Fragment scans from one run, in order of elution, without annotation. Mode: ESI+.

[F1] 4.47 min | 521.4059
strong (>30%): 521.4061
medium (5-30%): 519.4131
weak (<5%): 128.1053 129.1429 213.1636 227.1425 227.1781 319.2473 337.2528 408.3260 430.3321 449.3391 450.3464 451.3573 464.2664 501.4074 502.4354 503.3982

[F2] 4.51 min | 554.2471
strong (>30%): 554.2439
medium (5-30%): 518.2228 536.2364
weak (<5%): 148.0043 327.6686 337.2486 355.2765 357.1743 359.2353 395.2507 484.2475 500.2178 502.2663 519.2291 520.2659 537.2393 538.2374 552.3764

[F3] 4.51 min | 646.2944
strong (>30%): 554.2465 555.2490
medium (5-30%): 556.2504 559.2516 572.2576 573.2573 644.0109
weak (<5%): 131.0001 177.0558 216.9910 217.0595 219.0840 319.0727 409.3112 462.2668 511.2856 536.2354 629.3445

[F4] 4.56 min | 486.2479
strong (>30%): 197.1187
medium (5-30%): 196.1113 198.1213
weak (<5%): 182.0934

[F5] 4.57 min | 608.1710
strong (>30%): 608.1706
medium (5-30%): 119.0719 129.1063 161.0943 175.1151 180.1010 296.8825 303.1752 447.2477 463.2073 464.2193 484.2558 519.1397 549.1609 549.4415 550.1636 551.1643 606.1693

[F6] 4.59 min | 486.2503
strong (>30%): 197.1182
medium (5-30%): 196.1118 198.1211
weak (<5%): 155.0886 173.1311 175.1503 187.1494 199.1495 201.1665 249.1369 371.2626

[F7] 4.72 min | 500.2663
strong (>30%): 197.1180 211.1333
medium (5-30%): 210.1286 212.1372 485.2449 500.2643
weak (<5%): 93.0669 195.1150 196.1121 198.1228

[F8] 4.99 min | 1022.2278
strong (>30%): 355.2634 373.2733 391.2841
medium (5-30%): 337.2518 356.2668 374.2775 392.2862
weak (<5%): 159.1163 319.2405 357.2698 375.2797 817.5854 818.5854

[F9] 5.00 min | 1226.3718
strong (>30%): 355.2618 373.2727 391.2852
medium (5-30%): 356.2678 374.2765 375.2798 392.2931 817.5793 818.5884
weak (<5%): 274.1893 319.2425 337.2538 343.2756 393.2964 431.2718 819.5802 840.5229 1191.7350

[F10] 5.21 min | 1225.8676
strong (>30%): 355.2628 373.2733
medium (5-30%): 356.2661 374.2766 391.2840 799.5710 817.5808 818.5837
weak (<5%): 375.2786 781.5602 800.5731 819.5869

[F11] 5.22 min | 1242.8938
strong (>30%): 355.2631 373.2734 426.3211 817.5810
medium (5-30%): 356.2661 374.2769 391.2849 427.3247 431.2766 799.5701 818.5840 819.5885 834.6088
weak (<5%): 392.2878 428.3282 800.5752 839.5616 855.5287

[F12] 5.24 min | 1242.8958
strong (>30%): 355.2617 373.2727 426.3216
medium (5-30%): 356.2619 374.2789 391.2883 427.3231 428.3204 431.2768 781.5628 799.5689 817.5862 818.5827 833.4158 834.4242
weak (<5%): 375.2766 819.6041 835.4292

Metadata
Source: Mus musculus
Mass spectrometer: impact
Extract: methanol-water (1:1)
Health: healthy
Material: caecum tissue
Method: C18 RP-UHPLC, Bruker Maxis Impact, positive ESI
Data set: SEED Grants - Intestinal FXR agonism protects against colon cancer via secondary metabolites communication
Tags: SEED Grants, Mouse, GNPS, Metabolomics
